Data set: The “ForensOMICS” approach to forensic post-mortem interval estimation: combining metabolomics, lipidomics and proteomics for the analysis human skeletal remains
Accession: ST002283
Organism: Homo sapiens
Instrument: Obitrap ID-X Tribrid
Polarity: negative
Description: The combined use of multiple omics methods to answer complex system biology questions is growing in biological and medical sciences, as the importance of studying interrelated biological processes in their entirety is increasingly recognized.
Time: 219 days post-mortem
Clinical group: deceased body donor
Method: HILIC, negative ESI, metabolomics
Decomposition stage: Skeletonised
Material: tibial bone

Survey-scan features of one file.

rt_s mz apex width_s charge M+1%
141 517.352 5.5e4 9 - -
141 471.346 4.7e4 22 - -
141 613.333 4.3e4 8 - -
141 647.107 3.8e4 7 - -
141 559.045 3.6e4 6 - -
141 417.285 3.0e4 54 - -
141 631.531 2.9e4 7 - -
141 391.250 2.9e4 5 - -
141 675.126 2.9e4 8 - -
142 1031.057 1.2e5 8 2 122
142 525.323 7.6e4 6 1 27
142 649.105 3.4e4 5 - -
142 676.125 3.0e4 5 - -
142 593.332 2.8e4 5 - -
142 653.403 8.9e4 5 1 42
142 603.406 5.6e4 13 - -
142 511.307 5.4e4 6 1 40
142 594.479 4.6e4 18 - -
142 1038.567 3.8e4 11 - -
142 688.416 2.7e4 5 - -
142 423.346 2.7e4 21 - -
143 459.273 1.0e5 5 1 23
143 591.460 1.0e5 30 1 44
143 613.393 6.7e4 22 - -
143 394.331 6.1e4 5 1 27
143 674.431 4.0e4 8 - -
143 471.366 3.1e4 6 - -
143 801.120 2.9e4 5 - -
143 469.331 2.9e4 17 - -
143 627.462 2.7e4 21 - -
144 657.136 7.7e4 6 1 58
144 674.126 4.9e4 8 - -
144 435.346 4.3e4 8 - -
144 451.341 3.7e4 5 - -
144 479.370 3.7e4 6 - -
144 769.411 2.9e4 4 - -
144 492.316 2.8e4 6 - -
144 669.456 1.6e5 6 1 41
144 691.395 1.5e5 5 1 49
144 593.476 1.1e5 25 - -
144 733.133 9.9e4 5 1 49
144 718.414 9.0e4 6 1 53
144 566.344 5.9e4 8 - -
144 815.402 4.1e4 6 1 74
144 847.110 4.1e4 5 1 85
144 447.090 3.6e4 5 - -
144 457.315 3.5e4 6 - -
144 672.415 3.3e4 16 - -
144 1038.065 3.0e4 10 - -
144 750.123 3.0e4 10 1 66
144 771.112 2.9e4 5 - -
144 558.368 2.9e4 4 - -
144 699.378 2.8e4 6 - -
145 491.248 3.8e4 41 - -
145 497.419 3.0e4 5 - -
145 640.413 6.8e4 14 - -
145 506.331 4.8e4 6 - -
145 507.331 3.3e4 11 - -
145 649.370 3.0e4 26 - -
145 604.410 2.9e4 12 - -
145 443.347 2.8e4 3 - -
146 522.326 7.8e4 6 1 36
146 494.068 6.4e4 9 - -
146 750.479 3.9e4 6 - -
146 517.316 2.8e4 8 - -
146 671.382 4.5e4 19 - -
146 625.150 3.3e4 21 - -
146 371.064 3.0e4 11 - -
147 463.287 4.9e4 6 1 36
147 684.423 2.9e4 17 - -
148 493.067 1.1e5 9 - -
148 411.346 7.6e4 5 1 28
148 687.413 6.2e4 8 - -
148 478.292 5.2e4 8 - -
148 452.276 4.6e4 8 1 47
148 779.550 4.5e4 7 1 45
148 731.329 4.0e4 17 - -
148 614.396 3.8e4 9 - -
148 495.065 3.6e4 9 3 45
148 433.101 2.7e4 6 - -
148 662.839 2.7e4 11 - -
148 576.428 1.1e5 5 1 33
148 523.434 5.9e4 6 - -
148 479.328 4.9e4 5 1 50
149 505.209 1.3e5 4 1 35
149 617.382 4.1e4 7 1 55
149 619.186 3.8e4 5 1 52
149 422.325 3.4e4 4 - -
149 451.377 3.0e4 29 - -
149 777.535 3.0e4 7 - -
149 639.410 1.5e5 18 - -
149 637.393 4.0e4 8 1 58
149 495.181 3.2e4 5 - -
149 439.304 2.8e4 4 - -
150 487.344 1.0e5 5 - -
150 730.327 7.3e4 39 - -
150 465.301 6.5e4 7 - -
150 683.311 3.2e4 4 - -
150 415.320 2.9e4 9 - -
150 697.487 2.9e4 4 - -
150 526.282 2.9e4 4 - -
150 692.537 2.9e4 15 - -
151 701.162 4.2e4 5 1 58
151 353.141 3.9e4 5 - -
151 355.320 1.0e5 5 1 34
151 506.427 8.4e4 7 1 20
151 579.224 6.2e4 5 - -
151 577.227 5.1e4 5 - -
151 408.011 4.4e4 5 - -
151 461.325 3.9e4 6 - -
151 697.406 3.5e4 7 - -
151 719.385 3.5e4 10 - -
151 559.306 2.7e4 17 - -
152 551.466 5.9e4 8 1 38
152 595.491 5.1e4 11 - -
152 665.446 4.3e4 7 - -
152 553.034 5.4e4 5 1 46
152 467.318 5.3e4 11 - -
152 775.386 3.6e4 4 - -
152 684.339 3.6e4 38 - -
153 559.344 8.9e4 37 - -
153 421.297 7.4e4 40 - -
153 406.013 6.7e4 5 3 53
153 547.401 6.4e4 6 1 33
153 663.165 6.0e4 6 - -
153 401.229 5.6e4 8 - -
153 549.450 5.1e4 19 - -
153 504.412 4.4e4 5 - -
153 381.335 4.2e4 7 - -
153 566.178 4.2e4 5 - -
153 616.412 4.1e4 15 - -
153 481.297 3.1e4 5 - -
153 1010.052 2.9e4 10 - -
153 629.422 2.9e4 25 - -
153 644.380 2.8e4 8 - -
154 573.450 1.0e5 18 - -
154 379.156 6.0e4 8 - -
154 583.437 4.3e4 23 - -
154 611.506 3.3e4 3 - -
154 761.146 2.8e4 14 - -
154 703.353 2.7e4 13 - -
154 517.297 4.7e4 12 - -
154 627.405 3.5e4 12 - -
154 365.304 2.7e4 12 - -
155 499.362 5.6e4 7 1 40
155 374.210 4.7e4 8 1 28
155 382.331 4.7e4 7 - -
155 475.287 4.0e4 5 - -
155 498.216 3.7e4 9 - -
155 477.302 7.1e4 5 1 25
155 451.308 6.5e4 47 1 41
155 506.289 6.0e4 5 1 34
155 624.436 5.3e4 9 - -
155 581.422 4.0e4 24 - -
155 384.238 3.7e4 4 - -
156 615.409 1.1e5 15 - -
156 580.360 6.5e4 6 1 36
156 635.378 3.5e4 15 - -
156 602.443 3.2e4 9 - -
157 372.274 7.0e4 5 - -
157 419.351 6.7e4 7 1 39
157 522.081 2.9e4 4 - -
157 571.109 1.1e5 5 1 56
157 477.122 7.1e4 5 1 29
157 491.338 6.9e4 8 1 34
157 795.615 4.8e4 7 1 68
157 531.328 4.3e4 8 1 33
157 793.566 2.9e4 8 - -
157 593.451 2.7e4 6 - -
158 563.285 1.2e5 5 1 35
158 503.409 1.1e5 11 - -
158 697.391 9.8e4 5 1 40
158 677.262 7.5e4 5 1 42
158 643.422 6.6e4 11 - -
158 353.182 5.3e4 7 - -
158 580.275 5.2e4 5 1 29
158 553.256 4.0e4 4 1 38
158 362.245 3.6e4 4 - -
158 602.394 3.5e4 5 1 47
158 598.128 3.5e4 5 1 55
158 721.126 3.4e4 7 1 54
158 362.289 3.3e4 8 - -
158 513.061 2.8e4 5 - -
158 526.350 2.7e4 4 - -
158 485.067 6.4e4 4 1 27
158 648.392 5.5e4 5 - -
158 433.330 4.3e4 11 1 28
158 608.441 3.9e4 29 - -
158 774.375 3.6e4 11 - -
158 525.377 3.0e4 4 - -
158 504.378 2.9e4 9 - -
158 762.478 2.7e4 6 1 56
159 609.453 1.3e5 28 1 38
159 603.111 3.4e4 5 - -
159 557.106 3.3e4 5 - -
160 655.455 4.4e4 5 1 49
160 726.384 5.1e4 21 - -
160 767.423 3.0e4 4 1 49
160 953.686 2.9e4 8 - -
160 401.271 2.8e4 5 - -
160 553.330 2.8e4 12 - -
160 369.335 2.8e4 8 - -
160 695.440 2.7e4 6 - -
161 503.375 9.2e4 7 - -
161 734.485 7.1e4 6 1 42
161 653.447 6.6e4 6 - -
161 663.408 4.0e4 20 - -
161 644.423 3.1e4 7 - -
161 749.145 2.8e4 8 - -
161 731.155 8.0e4 5 1 61
162 353.304 5.8e4 13 1 19
162 748.145 3.6e4 9 - -
162 631.437 3.4e4 5 - -
162 521.419 3.3e4 10 - -
162 783.510 3.1e4 13 - -
163 772.374 8.9e4 12 1 69
163 807.152 7.1e4 5 1 75
163 491.228 5.3e4 5 1 35
163 414.263 3.6e4 7 - -
163 824.143 3.1e4 4 1 56
163 1045.575 8.2e4 7 2 68
163 560.347 3.4e4 10 - -
163 922.129 2.9e4 3 1 92
164 458.347 1.4e5 8 - -
164 697.487 4.6e4 6 - -
164 1012.050 3.3e4 13 2 88
164 1099.608 3.2e4 5 - -
164 448.318 5.3e4 5 - -
164 572.323 4.9e4 5 1 53
164 473.304 4.0e4 7 - -
164 793.440 3.6e4 8 - -
164 609.374 3.2e4 6 - -
164 987.553 3.0e4 7 - -
165 455.351 1.3e5 11 - -
165 477.302 1.2e5 7 1 42
165 1045.074 7.5e4 7 - -
165 360.274 3.3e4 5 - -
165 997.549 3.2e4 9 - -
165 794.442 3.0e4 3 - -
165 547.435 7.8e4 8 1 44
165 587.301 4.5e4 6 - -
165 459.349 4.4e4 7 - -
166 657.433 9.3e4 7 - -
166 781.440 6.4e4 5 1 68
166 374.289 4.1e4 9 - -
166 735.449 4.0e4 2 - -
166 659.433 3.4e4 6 - -
166 647.383 2.8e4 24 - -
166 1010.053 1.1e5 9 2 102
166 531.368 8.5e4 7 1 31
166 392.255 3.7e4 6 - -
166 507.120 3.1e4 11 - -
167 521.081 6.6e4 6 - -
167 403.321 5.5e4 5 - -
167 586.399 4.0e4 5 - -
167 522.081 4.0e4 6 - -
167 611.468 3.7e4 10 - -
167 699.414 2.9e4 6 - -
168 390.890 1.1e5 13 - -
168 805.621 5.0e4 13 - -
168 993.589 4.2e4 5 - -
168 988.987 3.6e4 2 - -
168 599.464 3.0e4 25 - -
168 670.435 2.8e4 11 1 69
168 497.325 1.5e5 7 1 38
168 722.485 1.1e5 7 1 65
168 491.317 1.0e5 7 1 40
168 673.397 8.5e4 23 - -
168 494.358 8.1e4 15 - -
168 533.289 7.1e4 5 1 28
168 568.360 6.4e4 6 1 49
168 519.369 6.1e4 6 - -
168 402.284 5.5e4 6 - -
168 439.352 5.3e4 14 - -
168 676.390 4.6e4 24 1 60
168 655.440 4.5e4 6 - -
168 764.576 4.4e4 13 - -
168 732.438 4.1e4 20 - -
169 679.463 1.3e5 9 1 46
169 660.398 8.9e4 13 - -
169 420.321 8.8e4 13 - -
169 523.338 8.1e4 6 1 46
169 439.377 7.1e4 7 1 38
169 501.357 6.9e4 11 1 47
169 353.162 6.3e4 6 - -
169 613.488 5.7e4 5 1 35
169 523.308 5.7e4 5 - -
169 511.471 5.6e4 2 - -
169 519.307 5.5e4 6 - -
169 494.151 5.4e4 12 - -
169 469.127 5.3e4 10 - -
169 636.370 5.3e4 6 1 62
169 564.263 5.2e4 5 - -
169 371.315 5.1e4 6 - -
169 773.484 4.7e4 14 - -
169 625.448 4.6e4 10 - -
169 381.335 4.3e4 9 - -
169 701.591 4.3e4 2 - -
169 456.355 4.1e4 12 - -
169 1023.568 4.0e4 10 - -
169 684.423 3.8e4 15 - -
169 594.393 3.6e4 3 - -
169 581.451 3.5e4 8 - -
169 996.544 3.4e4 6 - -
169 406.269 3.4e4 37 - -
169 505.334 3.3e4 7 - -
169 595.376 3.3e4 4 - -
169 601.277 3.3e4 5 - -
169 551.357 3.3e4 3 - -
169 586.324 2.9e4 14 - -
169 1046.576 2.9e4 9 - -
169 393.335 2.9e4 5 - -
169 983.558 2.7e4 6 - -
169 591.388 1.5e5 6 - -
169 439.282 1.2e5 6 1 42
169 640.403 8.8e4 6 - -
169 587.505 8.1e4 4 - -
169 783.593 7.9e4 7 1 69
169 483.326 7.5e4 9 1 43
169 422.111 5.6e4 4 - -
169 763.573 5.3e4 15 - -
169 561.302 5.1e4 9 - -
169 669.434 4.9e4 13 - -
169 1006.571 4.7e4 8 - -
169 561.377 4.6e4 6 - -
169 520.848 4.6e4 27 - -
169 797.577 4.0e4 5 1 53
169 423.144 3.5e4 5 - -
169 779.551 3.2e4 7 - -
169 375.148 2.8e4 3 - -
169 608.319 2.8e4 19 - -
169 677.509 2.7e4 5 - -
170 596.498 1.0e5 5 1 37
170 405.302 9.1e4 18 - -
170 591.325 9.0e4 5 - -
170 438.287 6.1e4 9 - -
170 606.322 5.9e4 12 - -
170 989.047 4.6e4 7 2 93
170 374.130 4.4e4 3 - -
170 607.383 4.1e4 6 - -
170 477.322 3.6e4 7 - -
170 396.846 3.4e4 22 - -
170 570.450 2.9e4 7 - -
170 599.327 2.9e4 11 - -
170 601.375 2.9e4 4 - -
170 368.888 2.9e4 6 - -
170 519.388 2.7e4 14 - -
170 573.450 1.5e5 8 1 42
170 683.449 1.0e5 13 1 60
170 526.865 9.2e4 17 - -
170 641.374 8.6e4 16 1 61
170 482.331 8.2e4 8 - -
170 458.877 7.5e4 15 2 34
170 373.043 7.0e4 8 1 28
170 583.213 5.6e4 6 1 38
170 479.409 5.2e4 17 - -
170 674.400 5.2e4 20 - -
170 705.478 4.4e4 11 1 49
170 463.325 4.3e4 12 - -
170 713.128 3.9e4 5 - -
170 575.432 3.9e4 2 - -
170 400.093 3.7e4 8 - -
170 559.305 3.5e4 9 - -
170 760.414 3.3e4 5 - -
170 979.550 3.2e4 12 - -
170 807.581 3.2e4 20 - -
170 425.304 3.1e4 5 - -
171 403.286 1.4e5 12 - -
171 569.334 1.2e5 13 - -
171 617.353 1.2e5 16 1 41
171 1005.567 8.7e4 6 - -
171 461.361 8.3e4 5 1 38
171 691.534 7.8e4 9 1 46
171 633.340 7.4e4 21 - -
171 648.368 7.2e4 16 1 59
171 463.377 6.6e4 6 1 32
171 536.197 6.3e4 14 - -
171 592.391 6.1e4 5 - -
171 527.303 6.0e4 4 - -
171 536.349 5.9e4 6 1 53
171 847.471 5.4e4 10 - -
171 402.263 4.6e4 6 - -
171 441.279 4.2e4 9 - -
171 377.300 3.8e4 15 - -
171 375.255 3.5e4 12 - -
171 529.424 3.0e4 6 - -
171 537.487 2.9e4 3 - -
171 995.540 2.9e4 6 - -
171 572.342 2.8e4 12 - -
171 659.313 2.8e4 6 - -
171 612.389 2.7e4 5 - -
172 544.311 1.5e5 10 1 42
172 499.341 1.1e5 7 - -
172 671.449 7.3e4 5 - -
172 785.608 6.3e4 5 - -
172 411.268 6.2e4 9 - -
172 384.873 4.8e4 15 - -
172 595.257 4.7e4 5 - -
172 1011.561 4.6e4 5 - -
172 353.279 4.0e4 3 - -
